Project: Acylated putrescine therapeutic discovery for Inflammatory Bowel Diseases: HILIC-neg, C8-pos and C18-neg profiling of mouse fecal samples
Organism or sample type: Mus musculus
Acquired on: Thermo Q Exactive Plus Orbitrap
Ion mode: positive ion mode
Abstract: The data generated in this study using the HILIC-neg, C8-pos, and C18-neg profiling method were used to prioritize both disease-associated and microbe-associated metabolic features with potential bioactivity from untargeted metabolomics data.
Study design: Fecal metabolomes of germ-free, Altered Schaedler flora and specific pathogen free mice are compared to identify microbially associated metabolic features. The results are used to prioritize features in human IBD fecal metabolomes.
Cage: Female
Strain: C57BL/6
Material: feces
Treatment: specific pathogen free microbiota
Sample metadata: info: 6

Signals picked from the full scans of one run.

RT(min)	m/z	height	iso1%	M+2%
5.38	322.274	7.7e6	23	3
5.38	713.511	2.0e6	-	-
5.39	379.263	4.0e6	22	3
5.40	599.434	6.5e6	41	10
5.40	485.360	2.0e6	33	-
5.41	325.211	7.1e6	20	-
5.41	327.229	3.8e6	20	-
5.41	621.416	3.4e6	41	6
5.41	319.194	3.0e6	23	4
5.41	445.367	1.9e6	33	8
5.41	298.274	1.3e7	21	2
5.43	303.229	7.5e6	22	2
5.43	363.253	1.1e7	24	3
5.43	605.452	2.7e6	38	12
5.43	281.247	2.1e6	-	-
5.43	263.237	2.0e6	20	-
5.44	546.353	4.1e6	30	5
5.45	524.371	2.1e7	29	5
5.46	482.324	3.4e6	25	5
5.46	305.247	3.3e6	21	-
5.46	459.347	2.1e6	34	6
5.48	256.263	2.9e6	-	-
5.54	408.308	4.5e6	25	3
5.55	367.282	2.5e7	21	3
5.55	345.300	1.3e7	23	3
5.55	327.289	5.6e6	22	3
5.55	348.290	3.7e6	21	3
5.55	362.326	5.2e6	24	3
5.55	485.360	4.2e6	35	6
5.57	427.357	5.1e6	32	5
5.59	445.368	4.2e6	-	-
5.61	301.211	2.6e6	17	-
5.62	551.435	3.4e6	37	7
5.62	329.245	4.2e6	22	3
5.63	324.290	5.9e6	22	-
5.63	351.227	2.4e6	22	-
5.66	401.341	3.6e6	28	4
5.66	441.334	2.8e6	33	4
5.66	226.180	2.3e6	-	-
5.67	228.196	9.0e6	15	1
5.67	337.271	5.4e6	22	-
5.67	244.191	2.7e6	15	-
5.67	242.211	2.5e6	14	-
5.67	236.071	7.2e6	11	5
5.67	417.369	1.9e6	23	3
5.68	408.308	4.4e6	25	4
5.68	339.287	2.4e6	23	-
5.69	497.377	1.9e6	-	-
5.70	567.582	1.9e6	43	9
5.70	284.295	6.2e7	19	2
5.70	306.277	8.3e6	20	2
5.71	338.342	2.0e6	22	-
5.78	327.227	5.1e6	21	-
5.79	603.466	3.4e6	37	9
5.79	625.448	2.2e6	41	9
5.79	321.210	2.0e6	-	-
5.80	407.293	3.5e6	21	-
5.82	747.591	2.8e7	46	11
5.82	402.338	1.1e7	26	4
5.82	746.595	6.5e6	-	-
5.82	783.663	4.4e6	45	14
5.82	466.329	5.1e6	27	-
5.82	401.342	3.0e6	-	-
5.84	310.310	7.6e6	20	-
5.84	391.360	3.4e6	15	-
5.84	379.351	2.4e6	-	-
5.84	381.323	2.4e6	-	-
5.85	1037.826	2.7e6	-	-
5.86	397.271	7.7e6	-	-
5.86	737.600	2.6e6	-	-
5.87	359.315	1.7e9	23	3
5.87	376.342	7.5e8	23	3
5.87	341.305	6.4e8	24	3
5.87	739.606	1.3e8	45	12
5.87	382.300	6.9e7	14	-
5.87	267.268	5.6e7	22	2
5.87	285.279	1.9e7	18	-
5.87	557.443	7.7e6	75	-
5.87	736.597	6.1e6	93	-
5.87	299.294	5.8e6	22	-
5.88	801.575	2.2e6	69	-
5.88	381.297	3.0e8	-	-
5.88	249.258	9.2e6	24	-
5.88	398.274	2.0e6	-	-
5.90	742.637	3.1e7	49	12
5.90	741.640	7.6e6	-	-
5.90	769.574	3.6e6	61	-
5.91	443.268	1.9e6	-	-
5.94	390.357	1.1e7	-	-
5.94	416.353	4.6e6	21	-
5.97	415.357	4.2e6	-	-
5.98	460.415	8.4e6	31	6
5.99	594.380	2.4e6	38	7
6.05	391.284	2.4e7	26	4
6.05	413.266	6.2e6	26	4
6.05	422.326	2.0e6	29	5
6.07	336.326	4.6e6	25	3
6.12	369.351	5.8e6	30	4
6.14	371.315	4.8e6	26	4
6.17	429.373	9.5e6	31	5
6.17	469.365	8.8e6	30	5
6.17	478.426	2.9e6	33	6
6.21	463.318	4.3e6	34	5
6.21	423.326	3.4e6	31	5
6.28	417.372	2.1e6	29	5
6.28	439.355	1.9e6	31	-
6.30	353.266	4.9e6	-	-
6.30	309.279	2.8e6	22	3
6.30	326.305	2.4e6	-	-
6.31	427.357	4.5e6	32	-
6.31	449.339	2.2e6	33	-
6.33	365.302	4.4e6	-	-
6.35	367.318	1.4e7	24	3
6.35	345.336	5.9e6	23	3
6.35	362.363	2.9e6	22	4
6.38	312.326	4.3e6	22	2
6.40	488.446	2.2e6	36	-
6.45	597.413	2.8e6	-	-
6.46	451.355	2.8e6	31	-
6.47	429.373	8.3e6	32	-
6.49	360.323	4.2e7	23	3
6.49	551.424	3.1e6	-	-
6.49	376.297	2.1e6	30	8
6.50	338.342	2.6e8	24	3
6.50	369.384	1.5e7	26	4
6.50	701.619	1.0e7	48	12
6.50	697.658	7.9e6	50	12
6.50	321.315	2.4e6	26	-
6.51	675.676	2.6e7	49	11
6.54	404.373	1.5e7	24	-
6.54	746.663	4.4e6	47	15
6.54	431.388	3.9e6	34	6
6.54	681.650	2.1e6	44	14
6.54	795.668	2.1e6	46	13
6.54	622.444	6.2e7	35	8
6.54	409.329	2.9e7	24	3
6.54	387.347	2.1e7	24	4
6.54	369.336	5.9e6	25	-
6.55	488.446	1.3e7	33	-
6.55	644.426	2.8e6	37	8
6.58	586.416	2.0e6	24	-
6.60	585.412	5.4e6	-	-
6.60	580.457	2.6e6	40	-
6.60	383.367	1.9e6	33	-
6.63	411.325	1.9e6	31	5
6.64	419.315	8.2e6	28	4
6.64	597.412	2.5e6	-	-
6.66	441.297	3.0e6	-	-
6.71	512.504	3.2e6	37	7
6.74	393.315	2.2e6	30	4
6.82	397.383	6.2e6	32	5
6.83	594.473	8.3e6	39	8
6.83	568.427	2.8e6	-	-
6.83	425.341	2.5e6	31	-
6.83	599.446	2.4e6	51	13
6.84	599.428	1.6e7	39	9
6.84	569.433	2.2e6	35	7
6.92	551.425	4.4e6	45	9
6.97	400.378	3.0e6	26	4
6.98	397.346	2.3e6	30	4
7.02	601.444	3.3e6	38	9
7.03	479.386	2.1e6	-	-
7.04	395.349	2.0e7	25	3
7.04	373.367	7.5e6	25	4
7.04	439.393	3.1e6	36	-
7.05	390.394	5.4e6	23	-
7.06	340.357	7.5e6	24	3
7.11	516.478	3.4e6	35	7
7.15	421.365	5.8e6	28	4
7.15	366.373	5.2e6	25	3
7.18	431.352	2.6e6	30	4
7.20	385.346	1.8e7	30	4
7.20	407.328	3.0e6	31	-
7.21	432.405	2.2e6	29	4
7.21	415.378	2.0e6	-	-
7.22	437.360	6.0e6	26	4
7.22	540.535	2.9e6	36	7
7.24	397.347	1.9e6	-	-
7.26	429.373	1.2e7	32	5
7.27	469.366	5.9e6	34	6
7.34	411.362	1.5e7	31	5
7.34	433.344	3.4e6	30	-
7.35	442.389	2.7e6	31	5
7.37	604.791	1.9e6	-	-
7.38	604.457	1.9e6	28	-
7.40	236.072	8.8e6	-	-
7.42	685.465	2.0e6	-	-
7.45	399.362	3.5e7	31	5
7.46	421.344	5.8e6	31	6
7.48	531.408	2.8e6	36	-
7.51	551.425	2.7e6	44	8
7.54	411.362	2.5e7	34	5
7.54	798.549	1.9e6	42	14
7.55	433.344	3.6e6	31	-
7.55	623.804	2.4e6	102	-
7.55	409.383	2.4e6	29	10
7.55	468.405	2.7e6	30	5
7.57	569.435	2.3e6	-	-
7.57	599.446	2.1e6	-	-
7.59	430.389	3.5e6	26	5
7.67	456.405	5.2e6	28	5
7.69	409.344	5.7e6	30	4
7.69	387.362	4.9e6	-	-
7.69	423.381	4.3e6	28	3
7.69	418.425	3.5e6	28	4
7.69	401.399	3.5e6	29	-
7.69	643.151	3.0e6	28	-
7.69	756.560	2.8e6	42	13
7.69	369.352	2.7e6	30	-
7.69	734.578	2.5e6	44	-
7.71	416.365	4.6e6	35	6
7.71	643.485	3.1e6	61	-
7.71	568.567	5.4e6	40	9
7.72	413.378	1.2e8	31	5
7.72	435.360	1.1e7	33	5
7.73	825.748	2.5e6	69	23
7.74	444.420	3.8e6	-	-
7.75	706.858	2.0e6	-	-
7.75	812.565	3.1e6	40	8
7.77	449.396	4.5e6	28	5
7.77	444.441	3.0e6	29	5
7.78	677.508	2.2e6	61	-
7.83	576.499	4.3e6	38	-
7.83	677.173	1.9e6	-	-
7.83	662.498	2.9e6	-	-
7.84	465.392	5.2e6	29	5
7.84	460.436	3.8e6	29	5
7.84	718.583	3.4e6	46	10
7.84	443.410	2.9e6	-	-
7.85	662.832	3.5e6	64	-
7.86	740.568	3.1e6	47	13
7.88	572.525	1.0e7	37	7
7.88	594.507	6.6e6	37	7
7.88	625.501	3.1e6	43	8
7.89	449.360	2.8e6	-	-
7.89	620.546	2.0e6	38	9
7.90	444.405	2.2e7	28	5
7.90	650.476	8.2e6	39	9
7.90	711.196	2.0e6	-	-
7.92	430.380	3.0e7	39	8
7.92	445.368	3.3e6	33	5
7.92	711.530	2.5e6	69	-
7.92	696.520	2.0e6	118	-
7.92	453.370	2.0e6	35	-
7.94	429.373	1.5e7	-	-
7.94	738.548	2.0e6	46	-
7.95	470.421	1.9e7	32	6
7.96	423.360	5.9e6	31	5
7.96	475.376	2.9e6	31	5
7.97	401.378	5.5e6	29	4
7.97	383.367	2.5e6	30	-
7.97	418.404	2.1e6	30	-
7.98	681.845	3.4e6	102	-
7.99	682.514	2.2e6	8	-
8.00	641.510	2.6e6	-	-
8.03	556.530	1.1e7	38	7
8.03	578.512	7.1e6	36	7
8.03	685.624	4.4e6	50	12
8.04	730.542	2.1e6	101	-
8.08	716.202	2.1e6	77	-
8.10	444.420	2.2e6	36	-
8.10	427.394	2.1e6	36	-
8.10	715.868	2.0e6	-	-
8.10	409.383	2.0e6	33	-
8.11	664.491	1.8e7	39	9
8.11	701.192	3.1e6	-	-
8.11	779.576	2.0e6	-	-
8.11	681.491	2.0e6	-	-
8.13	701.527	3.5e6	71	-
8.13	299.258	2.0e6	20	-
8.14	639.517	1.1e7	40	-
8.14	634.562	8.0e6	40	9
8.14	554.515	7.2e6	39	-
8.14	576.497	5.4e6	39	-
8.14	313.274	4.3e6	20	-
8.16	536.504	4.2e6	-	-
8.16	596.598	1.3e7	42	10
8.19	677.507	3.4e6	40	7
8.19	256.263	2.8e6	19	-
8.20	458.420	1.8e7	31	5
8.20	463.376	2.6e6	34	5
8.20	706.538	2.4e6	51	12
8.20	226.180	2.3e6	15	-
8.21	655.526	4.7e6	40	12
8.21	756.554	2.5e6	45	14
8.21	437.375	1.2e7	33	5
8.21	484.436	3.7e6	33	6
8.21	593.531	3.3e6	19	-
8.23	570.546	1.5e7	40	8
8.23	592.528	8.0e6	-	-
8.23	702.507	3.4e6	41	-
8.23	562.520	3.2e6	37	7
8.23	415.394	1.7e7	32	-
8.23	397.383	7.2e6	32	5
8.23	432.420	5.8e6	-	-
8.25	703.575	1.5e7	43	10
8.25	720.539	2.4e6	157	-
8.27	550.629	4.4e6	41	9
8.27	677.532	2.7e6	41	11
8.27	630.509	1.9e6	44	-
8.27	547.399	1.9e6	36	-
8.29	360.324	2.2e6	22	-
8.30	810.549	5.4e6	45	13
8.33	782.570	2.0e7	48	16
8.33	695.507	2.8e6	44	14
8.33	556.530	2.5e6	37	9
8.34	754.897	1.9e6	-	-
8.36	665.533	8.1e6	42	10
8.36	660.577	1.9e6	42	-
8.36	732.554	3.5e6	45	11
8.36	740.221	3.2e6	-	-
8.38	739.887	2.5e6	-	-
8.38	653.533	1.9e7	41	8
8.38	740.546	1.1e7	49	12
8.38	538.520	6.8e6	38	8
8.38	560.502	5.0e6	36	-
8.38	648.578	3.9e6	43	10
8.38	520.509	2.8e6	33	8
8.40	678.507	1.2e7	42	10
8.43	705.591	3.5e6	43	13
8.45	504.441	9.8e6	34	7
8.45	490.426	8.6e7	34	6
8.45	473.399	2.4e7	33	6
8.45	531.452	3.5e6	34	9
8.45	495.381	2.8e6	32	-
8.45	739.533	3.4e6	-	-
8.47	472.436	1.4e7	30	5
8.47	477.392	2.0e6	28	-
8.47	759.903	2.0e6	-	-
8.48	806.569	2.2e6	48	11
8.48	759.234	2.1e6	50	-
8.49	824.565	2.2e6	46	14
8.50	691.548	2.4e7	45	11
8.50	686.593	6.5e6	46	12
8.52	758.570	4.8e7	52	12
8.52	540.535	3.4e6	37	7
8.52	780.551	3.3e6	-	-
8.52	716.522	2.6e6	39	8
8.54	782.570	1.0e7	47	-
8.56	586.517	2.5e6	37	8
8.57	564.536	4.0e6	36	9
8.57	646.541	2.6e6	45	-
8.57	632.525	1.7e7	43	-
8.57	637.480	1.1e7	43	10
8.58	709.523	1.1e7	44	11
8.58	704.567	7.6e6	44	10
8.58	766.559	2.1e6	44	-
8.59	679.549	1.5e7	41	10
8.59	624.629	9.1e6	43	10
8.59	674.593	3.8e6	45	11
8.59	299.258	2.0e6	21	-
8.66	786.592	3.1e6	-	-
8.66	561.488	2.1e6	44	9
8.67	784.586	2.2e7	49	-
8.67	717.564	6.0e6	48	13
8.67	667.549	4.8e6	41	10
8.69	734.570	7.4e6	42	-
8.70	563.465	2.3e6	36	-
8.71	558.509	2.3e6	38	-
8.72	486.452	3.0e6	31	-
8.72	566.551	2.7e6	39	-
8.73	735.539	4.6e6	48	12
8.73	753.549	2.8e6	51	14
8.75	613.481	4.1e6	36	8
8.75	730.583	2.4e6	-	-
8.76	723.538	1.0e7	48	13
8.76	608.525	5.0e6	42	9
8.76	583.451	2.5e6	-	-
8.81	693.564	6.5e7	44	11
8.81	688.609	3.0e7	45	11
8.81	313.274	1.5e7	20	2
8.81	718.583	9.6e6	42	12
8.81	331.284	6.7e6	21	2
8.81	702.624	4.6e6	48	12
8.83	766.574	2.6e6	49	-
8.83	760.585	3.8e7	47	12
8.86	634.541	1.3e8	44	10
8.86	756.598	3.9e6	45	-
8.86	337.273	3.1e6	23	-
8.86	628.588	2.3e6	41	10
8.87	648.556	1.1e7	46	14
8.87	617.514	4.2e6	45	11
8.87	761.554	2.6e6	51	19
8.87	639.496	4.2e7	44	11
8.87	768.577	6.1e6	55	17
8.87	655.470	2.9e6	48	14
8.88	774.608	3.0e6	47	16
8.88	779.564	2.6e6	57	17
8.88	864.596	2.5e6	53	-
8.90	584.525	2.0e6	46	-
8.92	579.441	3.4e6	41	-
8.94	610.184	3.5e6	52	38
8.94	572.525	5.2e6	39	8
8.94	397.383	2.4e6	31	5
8.94	744.599	3.8e6	46	-
8.94	577.481	3.1e6	38	-
8.96	749.554	6.5e6	45	-
8.96	714.625	5.5e6	47	13
8.97	540.535	3.2e6	37	9
8.97	719.580	2.0e7	45	12
